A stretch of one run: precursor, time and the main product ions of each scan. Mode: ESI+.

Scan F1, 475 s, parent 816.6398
```
147.1203(21)
184.0746(22)
239.2349(45)
255.2080(100)
401.2827(23)
417.2563(44)
418.2643(28)
419.2771(33)
421.2948(35)
798.6224(36)
```

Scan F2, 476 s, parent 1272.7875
```
145.0519(6)
155.0678(13)
205.1095(5)
255.2104(16)
384.2816(5)
401.2892(23)
416.3462(13)
417.3560(7)
816.6465(6)
1272.7692(100)
```

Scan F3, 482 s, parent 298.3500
```
97.0654(12)
115.9650(12)
117.0753(10)
136.9299(11)
158.1879(87)
184.2160(11)
186.2203(100)
187.2246(11)
190.9682(10)
278.2412(10)
```

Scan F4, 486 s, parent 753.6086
```
135.1166(9)
149.1322(13)
163.1478(9)
195.1375(14)
249.1841(11)
263.1997(9)
323.2715(14)
341.2825(17)
359.2929(100)
360.2958(28)
```

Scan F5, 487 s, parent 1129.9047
```
195.1372(3)
209.1533(3)
249.1845(3)
263.2000(3)
323.2710(5)
341.2823(15)
342.2855(4)
359.2922(100)
360.2957(25)
361.2988(3)
```

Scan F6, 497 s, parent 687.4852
```
319.2230(38)
320.2271(9)
331.2221(5)
353.1649(3)
391.2436(100)
392.2467(24)
393.2483(5)
```

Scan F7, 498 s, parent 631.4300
```
269.1071(9)
271.1186(12)
319.2238(16)
320.2260(6)
333.2387(6)
335.1871(25)
336.1889(7)
353.1994(100)
354.2003(26)
371.2082(14)
```

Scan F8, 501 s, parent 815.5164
```
171.1287(3)
177.0578(3)
184.0770(3)
319.2272(3)
329.1552(4)
447.2420(5)
552.5371(12)
553.5341(5)
813.4259(5)
815.5057(100)
```

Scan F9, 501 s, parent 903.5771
```
95.0618(81)
180.9946(80)
209.0862(97)
292.2332(100)
335.2030(95)
340.9737(79)
402.1985(89)
471.3414(90)
567.1268(86)
571.2866(89)
```

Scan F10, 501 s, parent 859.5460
```
133.0919(1)
166.0884(2)
179.0740(2)
222.1330(1)
250.0830(2)
281.0908(1)
391.2506(2)
419.2719(1)
489.3524(2)
859.5343(100)
```

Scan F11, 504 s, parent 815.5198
```
263.1360(35)
308.2938(35)
347.1850(41)
379.2127(36)
391.2404(67)
439.7213(35)
447.2517(44)
552.5326(100)
553.5281(100)
813.4200(39)
```

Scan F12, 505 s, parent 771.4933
```
167.0723(1)
339.2720(1)
353.1957(1)
391.2438(1)
393.2480(1)
397.2690(25)
398.2734(5)
399.2729(1)
449.2690(1)
771.4820(100)
```

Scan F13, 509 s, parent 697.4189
```
359.2523(1)
361.2703(18)
362.2737(2)
366.1315(1)
367.2289(1)
375.1996(1)
524.5021(1)
639.4014(3)
640.3999(1)
697.4096(100)
```

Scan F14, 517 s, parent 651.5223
```
323.2534(12)
324.2578(2)
351.2486(100)
352.2523(21)
353.2538(3)
```

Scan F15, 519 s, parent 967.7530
```
339.2187(14)
357.2301(65)
358.2337(10)
375.2396(16)
639.4829(33)
640.4901(16)
641.4844(4)
667.4773(100)
668.4810(39)
669.4797(9)
```

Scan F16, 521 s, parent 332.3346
```
91.0553(37)
95.0854(4)
105.0672(6)
117.0722(4)
119.0849(16)
240.2672(100)
241.2715(25)
242.2699(3)
257.2225(5)
295.1924(4)
```

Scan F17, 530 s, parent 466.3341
```
155.0092(7)
165.0899(8)
294.3137(100)
295.3170(21)
296.3206(2)
312.3238(24)
313.3270(6)
392.2923(8)
448.3175(3)
```

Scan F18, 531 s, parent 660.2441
```
321.2368(55)
363.2888(23)
525.2115(19)
555.1879(20)
601.2232(100)
602.2333(24)
603.2231(22)
629.2226(43)
630.2175(16)
631.2310(14)
```

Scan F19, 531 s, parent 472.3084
```
134.0588(8)
160.0392(17)
178.0487(57)
179.0524(5)
196.0611(100)
197.0639(12)
220.0639(6)
354.2418(7)
372.2492(10)
472.3037(22)
```

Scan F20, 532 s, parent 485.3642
```
187.0723(2)
189.1667(2)
253.9848(2)
297.0555(2)
321.2745(42)
322.2782(11)
323.2746(3)
482.3473(2)
483.3401(4)
485.3569(100)
```

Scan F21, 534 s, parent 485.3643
```
144.0811(9)
185.1614(5)
186.0651(6)
187.0720(12)
211.0808(5)
319.2751(5)
321.2743(100)
322.2779(15)
483.3018(5)
483.3441(9)
```

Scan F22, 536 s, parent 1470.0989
```
120.0813(20)
254.1113(21)
272.1229(16)
280.1281(100)
295.1410(23)
341.1405(18)
365.1449(17)
427.1938(24)
473.1926(16)
938.3906(22)
```

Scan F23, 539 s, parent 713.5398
```
306.2820(3)
359.2535(100)
360.2567(24)
361.2547(2)
373.2367(2)
377.2646(40)
378.2670(9)
711.4297(6)
```

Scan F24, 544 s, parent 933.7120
```
337.2024(6)
355.2136(42)
356.2184(6)
373.2240(17)
374.2289(3)
635.4517(100)
636.4545(41)
637.4601(9)
```

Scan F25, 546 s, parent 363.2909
```
98.9749(69)
160.1224(33)
172.1258(40)
178.1282(37)
181.1218(52)
190.1298(56)
321.2086(100)
322.2086(73)
323.2153(50)
361.2421(29)
```

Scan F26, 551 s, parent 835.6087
```
321.2794(7)
373.2340(44)
374.2383(11)
483.3459(9)
484.3515(54)
485.3560(100)
486.3643(20)
487.3672(7)
832.4744(5)
833.4939(10)
```

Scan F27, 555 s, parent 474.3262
```
132.0464(3)
134.0599(8)
153.0441(5)
160.0395(19)
161.0439(3)
178.0497(59)
179.0535(7)
196.0600(100)
197.0626(9)
```

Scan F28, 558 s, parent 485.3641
```
167.1041(4)
186.0625(6)
187.0767(4)
232.0565(6)
316.3018(6)
317.1890(4)
321.2755(100)
322.2747(25)
333.2031(5)
334.2129(4)
```

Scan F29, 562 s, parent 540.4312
```
102.0903(10)
123.1169(8)
184.0689(4)
283.2629(37)
284.1849(4)
284.2622(7)
340.3194(100)
341.3214(17)
342.3328(4)
366.3294(5)
```

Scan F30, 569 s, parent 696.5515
```
189.1217(17)
198.1276(27)
358.2619(94)
358.7638(44)
359.2656(12)
359.7674(2)
360.2607(2)
361.2699(100)
362.2738(9)
377.2352(8)
```

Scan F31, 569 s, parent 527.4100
```
98.9751(16)
189.1214(92)
190.1235(6)
198.1271(100)
321.2776(7)
335.2239(9)
358.2615(58)
358.7633(22)
377.2342(36)
378.2384(8)
```

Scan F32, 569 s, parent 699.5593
```
189.1216(7)
198.1270(10)
358.2621(29)
358.7638(17)
359.2646(6)
361.2695(100)
362.2729(23)
363.2765(3)
377.2357(3)
```

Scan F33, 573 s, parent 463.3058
```
153.0579(8)
165.0624(7)
165.0905(100)
166.0956(10)
179.0717(9)
205.1224(21)
245.0530(7)
403.2830(13)
442.3381(8)
463.3026(18)
```

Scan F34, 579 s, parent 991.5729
```
127.0320(66)
168.0753(59)
311.1092(63)
369.9657(59)
378.1410(59)
461.2110(100)
477.2763(65)
603.4088(68)
681.3386(94)
682.3445(68)
```

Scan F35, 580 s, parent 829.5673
```
149.1303(8)
151.0724(8)
175.1461(9)
277.2071(16)
375.2539(10)
426.2718(100)
427.2782(58)
477.3324(9)
827.4872(11)
829.5555(30)
```

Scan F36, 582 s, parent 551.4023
```
131.0015(14)
149.0104(19)
167.0232(15)
197.1180(16)
263.2362(13)
319.1960(20)
337.2036(100)
338.2082(15)
374.2553(20)
393.2289(9)
```

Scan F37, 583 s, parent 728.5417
```
197.1195(14)
243.1435(6)
263.2365(5)
319.1924(5)
337.2033(17)
374.2570(63)
374.7591(29)
375.2544(13)
377.2649(100)
378.2675(10)
```

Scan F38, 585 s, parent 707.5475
```
337.1953(2)
353.1417(3)
353.2650(69)
354.2658(13)
373.2705(2)
375.2494(100)
376.2498(20)
377.2654(95)
378.2704(23)
379.2582(3)
```

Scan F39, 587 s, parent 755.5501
```
184.0710(6)
349.1969(5)
375.2483(100)
376.2527(24)
377.2619(19)
378.2769(5)
399.2488(9)
400.2575(5)
403.2792(79)
404.2809(20)
```

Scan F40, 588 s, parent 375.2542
```
145.1024(41)
159.0099(42)
171.0130(49)
188.9964(65)
203.0187(38)
229.0490(47)
285.0911(49)
317.1675(100)
318.1895(41)
335.1886(48)
```

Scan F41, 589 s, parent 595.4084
```
297.2073(2)
315.2171(5)
317.1770(100)
318.1842(20)
319.1827(4)
335.1886(64)
336.1942(12)
337.1933(3)
358.2019(3)
```

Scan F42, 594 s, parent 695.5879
```
125.0219(15)
335.2594(23)
339.2845(65)
340.2873(21)
375.2494(100)
376.2518(100)
377.2546(47)
379.2361(12)
379.2794(65)
380.2858(24)
```

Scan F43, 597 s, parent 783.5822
```
184.0736(16)
355.2623(3)
357.2727(5)
399.2488(6)
400.2531(7)
401.2666(23)
402.2682(4)
403.2807(100)
404.2852(23)
431.2372(4)
```

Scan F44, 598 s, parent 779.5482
```
125.0169(9)
184.0720(9)
307.2226(14)
399.1919(9)
399.2490(97)
400.2474(22)
401.2657(57)
402.2676(8)
403.2817(100)
404.2855(11)
```

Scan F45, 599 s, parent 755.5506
```
184.0740(2)
374.3047(18)
375.2500(100)
375.3040(6)
376.2526(23)
377.2545(4)
401.2685(3)
403.2805(47)
404.2830(13)
405.2863(2)
```

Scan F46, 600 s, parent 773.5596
```
333.2366(3)
343.2636(5)
393.2600(100)
394.2647(24)
395.2640(4)
401.2646(7)
402.2693(2)
403.2808(96)
404.2841(25)
405.2889(3)
```

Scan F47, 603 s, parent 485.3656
```
226.0536(3)
227.0386(4)
248.1420(3)
292.9523(3)
301.0634(4)
313.1876(3)
319.2446(3)
321.2727(7)
401.1422(3)
485.3593(100)
```

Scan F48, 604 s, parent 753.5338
```
375.2502(78)
376.2528(17)
377.2525(2)
401.2657(100)
402.2679(22)
403.2774(11)
```

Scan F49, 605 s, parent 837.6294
```
184.0699(12)
375.2031(9)
375.2534(21)
376.2620(9)
484.3461(16)
485.3576(100)
486.3640(47)
487.3310(9)
487.3661(9)
529.3793(9)
```

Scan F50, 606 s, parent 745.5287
```
375.2493(100)
376.2546(21)
377.2558(4)
393.2601(92)
394.2642(20)
395.2700(3)
```

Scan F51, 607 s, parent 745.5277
```
125.0205(3)
333.2387(3)
375.2497(100)
376.2543(24)
377.2555(3)
393.2603(91)
394.2635(26)
395.2671(3)
```

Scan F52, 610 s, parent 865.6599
```
227.1008(5)
321.2796(4)
403.2805(41)
404.2813(10)
483.3437(17)
484.3454(29)
485.2800(4)
485.3574(100)
486.3607(30)
487.3642(5)
```

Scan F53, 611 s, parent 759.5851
```
184.0729(27)
185.0767(8)
375.2443(6)
379.2828(23)
380.2893(6)
401.2684(12)
402.2661(7)
403.2803(100)
404.2849(26)
405.2890(12)
```

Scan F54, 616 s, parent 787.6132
```
184.0742(14)
399.2380(3)
401.2661(52)
402.2684(44)
403.2719(14)
405.2961(100)
406.3012(29)
407.3062(5)
433.2912(8)
434.2992(2)
```

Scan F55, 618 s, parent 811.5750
```
184.0731(2)
401.2648(22)
402.2687(4)
433.2912(100)
434.2947(25)
435.2962(4)
```

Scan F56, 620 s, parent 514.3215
```
134.0608(23)
160.0397(46)
178.0505(100)
196.0605(17)
238.0711(74)
242.1169(18)
354.2396(20)
372.2525(83)
412.2844(62)
413.2871(20)
```

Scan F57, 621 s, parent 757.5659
```
184.0745(5)
379.2786(20)
380.2820(4)
401.2655(100)
402.2690(26)
403.2730(4)
```

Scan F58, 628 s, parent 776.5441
```
125.0209(2)
209.1195(5)
218.1255(5)
398.2574(11)
398.7596(6)
401.2654(100)
402.2691(12)
```

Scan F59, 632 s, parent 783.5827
```
184.0732(4)
401.2648(100)
402.2691(28)
403.2726(4)
405.2966(80)
406.2997(6)
421.2629(2)
```

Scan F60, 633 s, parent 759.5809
```
184.0728(4)
377.2657(100)
378.2689(24)
379.2729(4)
401.2686(3)
402.2693(3)
405.2966(75)
406.3004(19)
```

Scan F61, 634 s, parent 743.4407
```
247.1305(4)
335.2540(3)
377.2679(2)
405.3039(2)
465.2119(9)
466.2182(3)
519.2939(19)
520.3028(5)
521.2947(2)
743.4332(100)
```

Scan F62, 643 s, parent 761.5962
```
184.0739(3)
305.2841(2)
377.2660(18)
378.2693(5)
379.2809(45)
380.2854(11)
405.2965(100)
406.3003(27)
407.3027(3)
```

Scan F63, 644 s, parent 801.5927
```
359.2531(4)
401.2647(6)
402.2703(7)
405.2975(55)
406.3004(11)
417.2679(4)
419.2764(100)
420.2765(19)
421.2843(5)
799.4549(4)
```

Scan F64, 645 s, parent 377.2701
```
93.0709(14)
107.0872(8)
113.0594(10)
119.0850(8)
121.1002(9)
131.0865(12)
185.0085(8)
334.1628(11)
337.2059(8)
377.2654(100)
```

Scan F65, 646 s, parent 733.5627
```
319.2603(2)
377.2658(100)
378.2689(25)
379.2798(13)
380.2852(3)
```

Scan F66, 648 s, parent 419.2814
```
136.0415(3)
143.0844(2)
187.0215(2)
193.9232(3)
335.1940(3)
359.2554(10)
360.2553(2)
416.3134(4)
417.3152(3)
419.2764(100)
```

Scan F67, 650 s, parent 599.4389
```
145.1013(7)
165.0914(7)
221.1531(13)
233.1519(6)
303.1964(7)
319.1937(29)
337.2054(100)
338.2061(17)
352.2390(8)
355.2165(9)
```

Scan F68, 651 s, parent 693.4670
```
189.0053(33)
239.0584(19)
245.0324(17)
335.1611(31)
337.1064(17)
337.1676(100)
338.1715(15)
339.1594(30)
355.1908(30)
622.0292(22)
```

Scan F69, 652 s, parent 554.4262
```
149.0119(11)
167.0232(13)
223.0486(25)
321.2083(16)
339.2201(100)
339.2901(12)
340.2247(21)
357.2316(23)
376.2731(14)
395.2496(20)
```

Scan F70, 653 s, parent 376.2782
```
131.0015(17)
135.1150(10)
149.0122(12)
167.0243(11)
223.0495(15)
321.2100(25)
322.2162(9)
339.2225(100)
340.2227(17)
357.2316(17)
```

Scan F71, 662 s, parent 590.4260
```
210.1274(100)
219.1335(46)
321.2776(41)
359.2262(91)
360.2278(18)
377.2359(78)
400.2737(48)
400.7744(25)
401.2358(42)
419.2448(22)
```

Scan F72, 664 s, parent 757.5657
```
184.0726(20)
377.2656(25)
378.2706(7)
403.2809(100)
404.2844(28)
405.2871(3)
```

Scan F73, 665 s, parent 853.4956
```
335.1839(16)
339.1100(14)
349.2068(12)
374.2007(11)
375.1991(16)
403.2829(17)
435.2135(13)
437.2190(100)
438.2207(35)
439.2150(34)
```

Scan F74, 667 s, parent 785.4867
```
184.0732(10)
403.2814(100)
404.2848(26)
405.2938(10)
406.3008(3)
491.2606(7)
492.2632(2)
535.2891(2)
785.4785(36)
```

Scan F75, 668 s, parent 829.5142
```
333.2139(4)
377.2734(3)
437.2149(5)
519.2905(12)
520.2944(4)
551.2833(8)
552.2860(3)
566.5492(6)
827.5130(2)
829.5034(100)
```

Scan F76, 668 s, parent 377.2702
```
95.0484(9)
95.0878(4)
113.0618(27)
125.0221(15)
145.1011(5)
227.0407(3)
295.2615(12)
317.1133(3)
334.2155(3)
377.2653(100)
```

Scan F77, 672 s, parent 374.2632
```
95.0502(41)
98.9772(61)
109.1039(23)
113.0611(99)
125.0190(25)
277.2532(45)
295.2686(58)
351.2224(100)
352.2239(24)
369.2250(76)
```

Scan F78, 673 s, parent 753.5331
```
125.0202(3)
377.2659(100)
378.2711(24)
379.2738(3)
399.2503(74)
400.2559(20)
401.2544(2)
403.2810(6)
```

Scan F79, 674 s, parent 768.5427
```
136.0385(7)
184.0730(8)
335.2577(5)
374.2671(7)
377.2649(9)
392.2783(100)
393.2848(42)
395.2754(25)
396.2806(4)
399.2524(23)
```

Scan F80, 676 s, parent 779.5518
```
184.0727(4)
392.2859(3)
395.2823(3)
399.2497(53)
400.2533(16)
401.2613(4)
403.2815(100)
404.2846(17)
405.2974(8)
```

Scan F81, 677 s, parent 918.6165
```
319.2408(5)
337.2515(23)
338.2578(6)
357.2824(4)
490.2947(100)
491.2996(31)
492.2996(7)
508.3011(12)
509.3080(4)
526.3156(9)
```

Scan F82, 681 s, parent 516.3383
```
132.0461(7)
134.0605(30)
160.0400(50)
161.0404(7)
178.0505(100)
179.0529(15)
196.0602(18)
220.0589(5)
238.0713(45)
239.0733(6)
```

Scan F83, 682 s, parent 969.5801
```
364.1895(7)
484.2823(7)
485.3093(7)
485.3513(14)
486.3646(8)
713.3471(8)
714.3315(7)
829.5136(10)
967.5646(16)
969.5670(100)
```

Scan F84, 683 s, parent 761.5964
```
184.0735(58)
219.1749(19)
275.1999(6)
307.2285(26)
308.2345(6)
381.2970(45)
382.3011(11)
403.2810(100)
404.2849(31)
581.4193(8)
```

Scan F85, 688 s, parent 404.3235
```
113.0577(10)
117.9568(10)
120.0798(100)
131.0497(7)
166.0868(20)
167.0896(7)
195.9367(7)
305.1396(6)
321.2744(11)
343.2606(8)
```

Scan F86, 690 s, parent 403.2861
```
113.0608(20)
115.9644(13)
120.0802(20)
121.1004(6)
125.0235(6)
148.9615(5)
150.9598(6)
166.0917(7)
393.9782(5)
403.2812(100)
```

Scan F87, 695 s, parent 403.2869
```
109.0652(8)
113.0598(4)
137.0602(100)
138.0626(11)
151.0770(4)
163.0754(10)
177.0916(38)
178.0970(4)
191.1058(10)
403.2816(20)
```

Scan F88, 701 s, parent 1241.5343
```
205.1490(6)
298.3140(6)
327.0594(7)
381.3173(6)
441.1658(6)
621.2003(13)
621.2730(100)
622.2727(41)
623.2711(7)
981.3622(6)
```

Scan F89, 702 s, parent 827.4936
```
243.0846(3)
331.1823(3)
357.2842(4)
381.3154(9)
382.3222(6)
407.3093(16)
519.2928(18)
520.2983(6)
549.2594(3)
827.4874(100)
```

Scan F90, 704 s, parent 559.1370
```
137.0974(4)
221.0884(4)
225.0441(12)
287.0105(8)
301.0622(9)
302.0627(7)
357.0719(6)
375.1068(4)
435.2054(4)
559.1337(100)
```

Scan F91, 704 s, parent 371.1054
```
167.0554(18)
169.0328(16)
266.9983(23)
268.9845(25)
281.0504(16)
285.0097(100)
286.0157(23)
287.0107(18)
299.0646(50)
301.0606(11)
```

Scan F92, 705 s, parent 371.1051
```
167.0560(16)
267.0009(22)
268.9789(39)
281.0515(12)
283.0324(23)
284.0325(11)
285.0089(100)
286.0125(23)
299.0629(41)
303.0183(16)
```

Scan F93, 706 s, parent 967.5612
```
116.0725(4)
366.2318(4)
374.1691(4)
379.2871(4)
659.3577(6)
660.3562(4)
711.3257(6)
805.4819(4)
827.5032(7)
967.5577(100)
```

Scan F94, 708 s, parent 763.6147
```
184.0728(7)
250.1761(4)
379.2817(100)
380.2850(23)
381.2865(2)
407.3136(48)
408.3170(12)
409.3181(2)
```

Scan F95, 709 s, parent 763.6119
```
184.0749(5)
221.1743(2)
236.1640(3)
250.1769(4)
379.2811(100)
380.2853(25)
381.2887(3)
407.3127(49)
408.3167(14)
```

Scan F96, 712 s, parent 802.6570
```
379.2808(45)
380.2823(7)
407.3146(20)
408.3125(6)
417.2976(6)
418.3280(39)
419.3279(12)
443.2760(18)
447.3088(100)
448.3135(24)
```

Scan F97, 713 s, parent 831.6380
```
313.2706(3)
387.2861(4)
407.3139(21)
408.3132(6)
447.3080(100)
448.3120(27)
449.3138(3)
571.4732(3)
828.4938(11)
829.5042(9)
```

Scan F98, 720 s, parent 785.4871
```
184.0736(47)
401.2997(16)
402.3072(7)
403.2801(6)
405.2969(100)
406.3022(17)
491.2613(11)
492.2676(5)
535.2911(6)
785.4772(50)
```

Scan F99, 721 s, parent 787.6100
```
184.0733(22)
317.2137(2)
402.3053(3)
403.2838(3)
405.2974(100)
406.3014(22)
407.3112(6)
491.2585(5)
535.2823(3)
785.4791(20)
```

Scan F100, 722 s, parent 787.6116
```
184.0736(25)
403.2820(3)
405.2970(100)
406.3022(25)
407.3087(4)
491.2597(4)
785.4827(17)
```

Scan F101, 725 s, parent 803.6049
```
184.0729(6)
278.2485(4)
405.2978(100)
406.3026(24)
407.3047(7)
421.1367(5)
421.2929(52)
422.2969(9)
423.2937(11)
801.4718(5)
```

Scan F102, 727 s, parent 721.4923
```
183.0331(53)
187.0262(82)
197.0484(67)
201.0439(93)
209.0840(50)
223.0983(46)
237.1159(54)
337.2004(50)
379.2150(100)
439.2336(64)
```

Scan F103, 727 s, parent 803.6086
```
361.2668(2)
405.2974(100)
406.3026(27)
407.3052(4)
421.2925(95)
422.2950(23)
423.2966(4)
```

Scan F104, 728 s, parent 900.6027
```
309.2598(51)
310.2642(26)
339.2709(22)
355.2634(83)
357.2781(35)
492.3077(53)
508.3050(100)
509.3084(24)
864.5781(63)
865.5829(29)
```

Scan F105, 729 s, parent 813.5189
```
184.0731(27)
185.0764(2)
335.2639(3)
337.2698(2)
519.2947(20)
520.2980(5)
535.2916(9)
536.2917(2)
810.5149(2)
813.5077(100)
```

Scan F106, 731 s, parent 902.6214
```
321.2621(5)
339.2697(17)
340.2723(3)
357.2810(9)
358.2833(3)
492.3088(100)
493.3120(41)
494.3097(5)
508.2998(3)
884.5767(3)
```

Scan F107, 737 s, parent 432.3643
```
150.0673(20)
151.0755(100)
152.0800(14)
164.0834(4)
177.0890(4)
189.0930(4)
191.1077(24)
192.1100(7)
414.3480(48)
415.3540(12)
```

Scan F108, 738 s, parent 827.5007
```
331.1880(37)
519.2920(100)
520.2929(45)
531.2626(22)
549.2678(24)
550.2686(17)
729.4205(38)
809.4742(61)
810.4869(32)
811.4945(19)
```

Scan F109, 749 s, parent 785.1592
```
126.0913(2)
135.1143(3)
184.0733(100)
185.0792(5)
219.1752(13)
275.2062(5)
335.2561(10)
349.2389(4)
524.5056(9)
609.4498(8)
```

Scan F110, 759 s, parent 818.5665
```
262.2532(25)
263.2572(14)
280.2632(27)
299.2583(100)
300.2647(18)
360.2289(29)
420.3105(12)
422.3245(32)
640.4684(22)
658.4825(31)
```

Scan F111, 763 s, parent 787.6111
```
184.0742(37)
313.2751(3)
405.2980(100)
406.3025(26)
407.3051(3)
524.4998(3)
```

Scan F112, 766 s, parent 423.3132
```
95.0862(55)
110.0613(35)
136.0411(100)
137.1340(39)
164.0080(36)
181.0574(40)
227.1892(41)
287.1718(36)
312.1059(39)
421.3217(51)
```

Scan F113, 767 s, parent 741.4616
```
149.1315(2)
184.0728(4)
201.0731(2)
307.2253(3)
469.2728(2)
491.2613(43)
492.2631(13)
629.4332(4)
630.4478(2)
741.4515(100)
```

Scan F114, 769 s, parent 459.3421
```
144.0800(12)
165.0975(5)
223.0870(8)
224.0951(100)
225.0990(24)
237.1026(17)
238.1064(8)
347.1335(7)
363.2391(5)
431.3436(6)
```

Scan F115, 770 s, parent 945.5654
```
127.0152(7)
133.1035(8)
259.2297(7)
394.2639(7)
481.7081(7)
490.6895(8)
574.4084(8)
667.3193(23)
682.3470(7)
945.5545(100)
```

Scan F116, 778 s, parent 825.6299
```
184.0730(4)
289.2148(6)
357.2809(19)
358.2807(6)
379.3083(5)
381.1706(4)
397.3127(100)
398.3130(37)
399.3165(5)
468.3473(4)
```

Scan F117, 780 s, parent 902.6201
```
321.2571(4)
339.2672(14)
340.2728(4)
357.2800(10)
492.3114(100)
493.3137(33)
494.3185(5)
510.3199(5)
848.5767(4)
866.5942(3)
```

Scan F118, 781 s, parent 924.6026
```
135.1011(2)
348.9736(2)
468.3622(2)
492.3170(3)
532.3047(7)
533.3144(3)
629.4591(2)
922.0015(5)
922.9942(4)
924.5911(100)
```

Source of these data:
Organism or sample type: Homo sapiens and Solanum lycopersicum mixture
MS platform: maXis
Sample: material: mixture of human serum (NIST SRM 1950), human fecal extracts and tomato seedling extract; serum percent: 0; extract: 70/30 methanol/water, SPE Oasis HLB
Title: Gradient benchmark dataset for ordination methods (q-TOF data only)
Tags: Non targeted LC-MS/MS, metabolomics, Benchmarking dataset, Gradient benchmarking dataset, Pyramid benchmarking dataset
Repository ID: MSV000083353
